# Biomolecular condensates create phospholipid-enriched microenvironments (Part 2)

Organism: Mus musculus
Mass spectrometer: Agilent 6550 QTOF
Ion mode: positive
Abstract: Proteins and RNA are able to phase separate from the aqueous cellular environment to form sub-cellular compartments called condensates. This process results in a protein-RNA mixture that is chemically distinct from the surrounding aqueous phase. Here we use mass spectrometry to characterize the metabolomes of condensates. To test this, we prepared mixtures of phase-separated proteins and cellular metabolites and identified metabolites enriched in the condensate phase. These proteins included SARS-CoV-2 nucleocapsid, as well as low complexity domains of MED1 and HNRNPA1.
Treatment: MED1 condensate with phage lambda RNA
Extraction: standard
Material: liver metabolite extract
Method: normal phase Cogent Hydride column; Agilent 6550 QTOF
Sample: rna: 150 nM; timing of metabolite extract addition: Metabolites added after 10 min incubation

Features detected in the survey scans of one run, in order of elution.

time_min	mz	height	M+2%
11.95	371.3	1.2e4	-
11.97	115.1	3.6e4	-
11.97	204.1	1.4e4	-
11.97	297.1	1.3e4	-
11.97	916.2	1.3e4	-
11.99	129.1	1.5e4	-
11.99	247.1	1.4e4	-
12.04	915.2	3.6e4	-
12.04	132.1	1.4e4	-
12.05	216.2	4.3e4	-
12.09	110.1	1.3e4	-
12.12	599.9	1.8e4	-
12.14	599.4	2.7e4	-
12.20	226.2	1.5e4	-
12.20	165.1	1.5e4	-
12.32	304.2	3.0e4	-
12.34	695.4	2.4e4	-
12.35	376.2	3.9e4	-
12.37	621.4	2.5e4	-
12.38	621.9	1.7e4	-
12.42	680.9	4.0e4	-
12.43	901.2	2.5e4	-
12.58	102.1	3.8e4	-
12.58	235.1	1.9e4	-
12.58	799.2	1.6e4	-
12.60	159.1	3.1e4	-
12.60	785.2	1.8e4	-
12.60	222.1	1.6e4	-
12.63	702.4	4.7e4	-
12.63	702.9	3.3e4	-
12.63	60.0	1.5e4	-
12.65	643.4	2.4e4	-
12.68	420.2	4.0e4	-
12.68	146.1	1.9e4	-
12.68	366.2	1.9e4	-
12.81	283.2	2.4e4	-
12.81	725.0	2.2e4	-
12.83	724.5	3.4e4	-
12.83	184.1	2.6e4	-
12.83	665.4	2.4e4	-
12.83	665.9	1.6e4	-
12.88	363.1	3.5e4	-
12.90	467.1	1.8e4	-
12.91	464.2	4.3e4	-
12.95	385.1	1.6e4	-
13.00	746.5	2.3e4	-
13.03	687.4	2.1e4	-
13.14	508.3	3.8e4	-
13.21	353.2	1.7e4	-
13.23	317.1	1.8e4	-
13.28	901.2	2.8e4	-
13.29	539.2	2.6e4	-
13.29	709.4	2.0e4	-
13.36	552.3	2.7e4	-
13.48	329.1	2.4e4	-
13.64	276.1	2.3e4	-
13.68	304.2	3.4e4	-
13.68	372.1	1.8e4	-
13.74	288.1	3.2e4	-
13.82	194.1	4.5e4	-
13.97	100.1	3.8e4	-
14.09	233.1	3.0e4	-
14.12	262.2	4.4e4	-
14.25	249.1	4.5e4	-
14.35	159.1	2.3e4	-
14.37	385.1	3.9e4	-
15.49	233.1	2.5e4	-
16.14	233.1	2.5e4	-
16.50	119.1	3.0e4	-
17.26	385.1	2.3e4	-
17.63	930.2	4.9e4	-
17.63	385.1	2.4e4	-
17.73	347.0	3.7e4	-
17.84	174.1	3.8e4	-
18.90	629.2	1.8e4	-
19.07	695.4	1.1e4	-
19.08	173.1	1.0e4	-
19.13	105.0	2.5e4	-
19.13	368.1	1.6e4	-
19.18	64.0	2.6e4	-
19.18	359.0	2.1e4	-
19.23	331.1	3.3e4	-
19.27	651.1	1.4e4	-
19.33	922.0	1.2e4	-
19.46	393.1	1.0e4	-
19.51	106.1	4.7e4	-
19.66	206.1	1.5e4	-
20.23	222.1	1.5e4	-
20.69	371.1	2.0e4	-
20.75	222.1	1.5e4	-
20.92	222.1	1.5e4	-
21.42	317.1	4.7e4	-
21.52	317.1	4.2e4	-
21.88	357.0	1.3e4	-
21.98	321.1	3.6e4	-
22.21	129.1	1.2e4	-
22.29	296.1	1.6e4	-
22.38	353.2	4.6e4	-
22.49	296.1	1.4e4	-
22.51	249.1	1.7e4	-
22.56	60.1	8.3e3	-
22.59	306.1	9.8e3	-
22.69	173.1	7.7e3	-
22.71	371.0	7.6e3	-
22.77	279.0	8.7e3	-
22.79	143.1	7.1e3	-
22.82	517.9	6.6e3	-
22.84	187.1	7.3e3	-
22.87	622.9	6.1e3	-
22.91	318.9	3.9e4	-
22.91	291.1	5.0e3	-
22.95	538.9	5.3e3	-
22.99	392.0	1.2e4	-
22.99	558.0	5.8e3	-
23.00	117.1	5.7e3	-
23.02	618.9	7.1e3	-
23.04	333.0	1.1e4	-
23.04	143.1	7.9e3	-
23.05	255.0	6.3e3	-
23.07	177.1	3.7e4	-
23.09	518.9	1.2e4	-
23.09	339.0	7.5e3	-
23.10	327.0	2.1e4	-
23.12	279.0	1.2e4	-
23.14	249.1	2.3e4	-
23.15	617.9	1.6e4	-
23.15	163.1	8.8e3	-
23.17	362.9	7.1e3	-
23.19	315.0	4.6e4	-
23.19	241.0	1.0e4	-
23.19	317.9	1.0e4	-
23.19	515.9	9.4e3	-
23.19	450.0	8.5e3	-
23.22	512.9	1.8e4	-
23.24	119.1	1.4e4	-
23.24	514.9	1.4e4	-
23.29	513.9	3.8e4	-
23.29	616.9	1.1e4	-
23.29	539.9	8.8e3	-
23.30	383.3	1.2e4	-
23.30	528.0	1.0e4	-
23.43	289.0	1.3e4	-
23.47	184.1	1.5e4	-
23.50	330.1	3.4e4	-
23.57	418.0	1.5e4	-
23.58	225.1	9.3e3	-
23.63	249.1	2.9e4	-
23.65	435.0	1.2e4	-
23.65	229.0	1.1e4	-
23.70	342.0	1.8e4	-
23.72	436.0	2.4e4	-
23.72	367.2	1.7e4	-
23.75	215.0	1.7e4	-
23.77	306.1	1.6e4	-
23.82	330.1	3.3e4	-
23.82	249.1	3.0e4	-
23.83	250.0	3.0e4	-
23.88	357.0	2.2e4	-
23.88	340.0	1.6e4	-
23.91	922.0	2.1e4	-
24.03	321.1	4.2e4	-
24.03	229.0	1.1e4	-
24.06	372.0	1.7e4	-
24.15	280.0	2.6e4	-
24.25	279.0	1.4e4	-
24.25	359.0	1.1e4	-
24.31	222.1	2.0e4	-
24.34	358.0	4.8e4	-
24.34	310.1	2.2e4	-
24.44	262.0	1.5e4	-
24.56	317.1	1.4e4	-
24.71	296.1	1.9e4	-
24.94	111.1	2.2e4	-
24.96	279.0	1.2e4	-
25.14	247.1	2.3e4	-
25.35	296.1	2.2e4	-
25.73	119.1	1.0e4	-
25.77	317.1	4.0e4	-
25.90	317.1	4.5e4	-
25.96	367.2	1.2e4	-
26.03	331.1	1.2e4	-
26.05	163.1	1.1e4	-
26.05	189.1	8.9e3	-
26.23	317.1	4.6e4	-
26.25	420.3	6.4e3	-
26.26	60.1	6.8e3	-
26.35	342.2	6.8e3	-
26.36	317.1	3.7e4	-
26.36	133.1	8.1e3	-
26.36	121.0	8.0e3	-
26.38	119.1	1.3e4	-
26.39	173.1	9.3e3	-
26.39	638.1	5.1e3	-
26.41	176.1	2.3e4	-
26.43	337.1	1.3e4	-
26.43	629.2	1.2e4	-
26.45	462.1	1.7e4	-
26.45	147.1	8.1e3	-
26.45	385.2	3.0e3	-
26.46	111.1	4.6e4	-
26.46	117.1	3.6e4	-
26.46	645.1	1.4e4	-
26.46	129.1	6.9e3	-
26.46	667.1	5.9e3	-
26.46	343.3	2.9e3	-
26.48	176.1	2.8e4	-
26.48	149.1	1.7e4	-
26.48	173.1	9.0e3	-
26.48	153.0	5.2e3	-
26.48	375.0	4.0e3	-
26.48	299.2	2.3e3	-
26.50	353.0	2.8e4	-
26.50	411.0	3.4e3	-
26.50	102.1	2.2e3	-
26.51	391.0	1.1e4	-
26.51	721.0	4.7e3	-
26.51	759.0	4.7e3	-
26.53	428.9	6.8e3	-
26.54	156.1	4.0e4	-
26.54	212.2	3.0e4	-
26.54	129.1	1.7e4	-
26.54	157.1	1.6e4	-
26.54	238.1	7.1e3	-
26.54	121.0	6.1e3	-
26.54	97.1	4.9e3	-
26.54	109.0	2.0e3	-
26.56	198.2	4.8e4	11
26.56	284.1	3.7e4	-
26.56	209.1	2.3e4	-
26.56	226.2	1.3e4	-
26.56	222.1	1.3e4	-
26.56	227.1	1.3e4	-
26.56	255.2	1.2e4	-
26.56	194.1	1.1e4	-
26.56	236.1	9.0e3	-
26.56	207.1	6.5e3	-
26.56	564.9	5.6e3	-
26.56	208.9	5.4e3	-
26.56	466.9	4.4e3	-
26.56	84.1	4.1e3	-
26.56	441.3	3.3e3	-
26.56	189.1	2.9e3	-
26.56	42.0	2.4e3	-
26.58	155.1	4.9e4	-
26.58	444.9	4.6e4	-
26.58	102.1	4.6e4	-
26.58	482.9	3.8e4	-
26.58	580.9	3.6e4	-
26.58	432.9	3.2e4	-
26.58	678.8	2.9e4	-
26.58	143.1	2.8e4	-
26.58	223.0	2.6e4	-
26.58	124.1	2.6e4	-
26.58	218.9	2.4e4	19
26.58	316.9	2.4e4	-
26.58	182.1	2.3e4	-
26.58	236.0	2.3e4	-
26.58	157.1	2.1e4	-
26.58	41.0	2.1e4	-
26.58	242.3	1.9e4	-
26.58	125.1	1.9e4	-
26.58	193.1	1.8e4	-
26.58	137.9	1.7e4	-
26.58	776.8	1.6e4	-
26.58	130.1	1.6e4	-
26.58	192.1	1.6e4	-
26.58	336.9	1.5e4	-
26.58	278.2	1.5e4	-
26.58	446.9	1.5e4	-
26.58	680.8	1.5e4	-
26.58	116.1	1.4e4	-
26.58	383.0	1.4e4	-
26.58	582.9	1.3e4	-
26.58	206.1	1.2e4	-
26.58	196.1	1.2e4	-
26.58	778.8	1.2e4	-
26.58	484.9	1.2e4	-
26.58	122.1	1.2e4	-
26.58	194.1	1.2e4	-
26.58	414.9	1.1e4	-
26.58	120.9	1.1e4	-
26.58	130.1	1.1e4	-
26.58	512.9	1.1e4	-
26.58	233.1	1.1e4	-
26.58	421.0	1.1e4	-
26.58	185.1	1.0e4	-
26.58	161.1	1.0e4	-
26.58	132.1	1.0e4	-
26.58	222.2	9.8e3	-
26.58	119.1	9.6e3	-
26.58	136.1	9.1e3	-
26.58	234.2	8.9e3	-
26.58	164.1	8.5e3	-
26.58	122.1	8.4e3	-
26.58	102.1	8.2e3	-
26.58	108.1	8.1e3	-
26.58	227.1	8.1e3	-
26.58	239.0	7.6e3	-
26.58	226.2	6.2e3	-
26.58	242.2	6.2e3	-
26.58	922.9	5.8e3	-
26.58	205.1	5.6e3	-
26.58	218.2	5.5e3	-
26.58	220.1	5.4e3	-
26.58	166.1	5.4e3	-
26.58	458.9	5.0e3	-
26.58	252.2	5.0e3	-
26.58	250.1	4.9e3	-
26.58	323.1	4.8e3	-
26.58	209.1	4.7e3	-
26.58	101.1	4.6e3	-
26.58	141.0	4.6e3	-
26.58	207.1	4.5e3	-
26.58	188.1	4.3e3	-
26.58	240.2	4.2e3	-
26.58	189.2	4.2e3	-
26.58	165.1	3.7e3	-
26.58	85.0	3.6e3	-
26.58	230.2	3.6e3	-
26.58	144.1	3.4e3	-
26.58	197.1	3.3e3	-
26.58	120.0	3.1e3	-
26.58	233.2	2.5e3	-
26.59	150.1	3.7e4	27
26.59	176.1	3.3e4	-
26.59	168.1	3.2e4	-
26.59	90.1	3.2e4	-
26.59	265.1	2.6e4	12
26.59	88.1	2.5e4	-
26.59	115.1	2.4e4	-
26.59	128.1	2.1e4	-
26.59	99.1	2.0e4	-
26.59	110.1	1.9e4	-
26.59	86.1	1.8e4	-
26.59	116.1	1.7e4	-
26.59	172.1	1.6e4	-
26.59	116.1	1.5e4	-
26.59	85.1	1.4e4	-
26.59	128.1	1.3e4	-
26.59	123.1	1.3e4	-
26.59	167.1	1.2e4	-
26.59	109.1	1.2e4	-
26.59	97.1	1.2e4	-
26.59	130.2	1.2e4	-
26.59	162.1	9.5e3	-
26.59	133.1	8.1e3	-
26.59	94.1	7.1e3	-
26.59	182.2	7.0e3	-
26.59	211.2	6.1e3	-
26.59	421.9	6.0e3	-
26.59	195.2	5.3e3	-
26.59	153.1	5.0e3	-
26.59	181.1	4.8e3	-
26.59	95.0	4.7e3	-
26.59	142.1	4.4e3	-
26.59	164.1	4.2e3	-
26.59	196.2	3.9e3	-
26.59	256.2	3.8e3	-
26.59	223.1	3.6e3	-
26.59	250.2	3.2e3	-
26.59	141.1	3.0e3	-
26.59	260.2	2.7e3	-
26.61	142.1	1.8e4	-
26.61	246.2	1.8e4	18
26.61	126.1	1.5e4	-
26.61	100.1	1.3e4	-
26.61	189.2	1.2e4	-
26.61	850.9	1.2e4	-
26.61	164.1	7.4e3	-
26.61	158.1	7.0e3	-
26.61	852.9	6.9e3	-
26.61	217.1	5.4e3	-
26.61	181.2	3.7e3	-
26.61	363.2	3.7e3	-
26.61	381.2	3.3e3	-
26.61	292.2	3.2e3	-
26.61	205.2	2.9e3	-
26.61	355.1	2.8e3	-
26.61	321.2	2.2e3	-
26.63	812.9	8.4e3	-
26.63	203.1	6.4e3	-
26.63	298.2	5.2e3	-
26.63	197.2	4.9e3	-
26.63	241.2	4.2e3	-
26.63	98.1	4.1e3	-
26.63	814.9	3.9e3	-
26.63	146.1	3.1e3	-
26.63	299.2	3.0e3	-
26.63	297.3	2.6e3	-
26.64	351.1	1.4e4	-
26.64	133.1	9.2e3	-
26.64	777.0	6.4e3	-
26.64	255.2	6.0e3	-
26.64	343.2	3.8e3	-
26.64	327.3	3.0e3	-
26.64	245.2	2.7e3	-
26.64	836.9	2.5e3	-
26.66	212.2	1.6e4	-
26.66	383.3	1.5e4	20
26.66	775.0	1.4e4	-
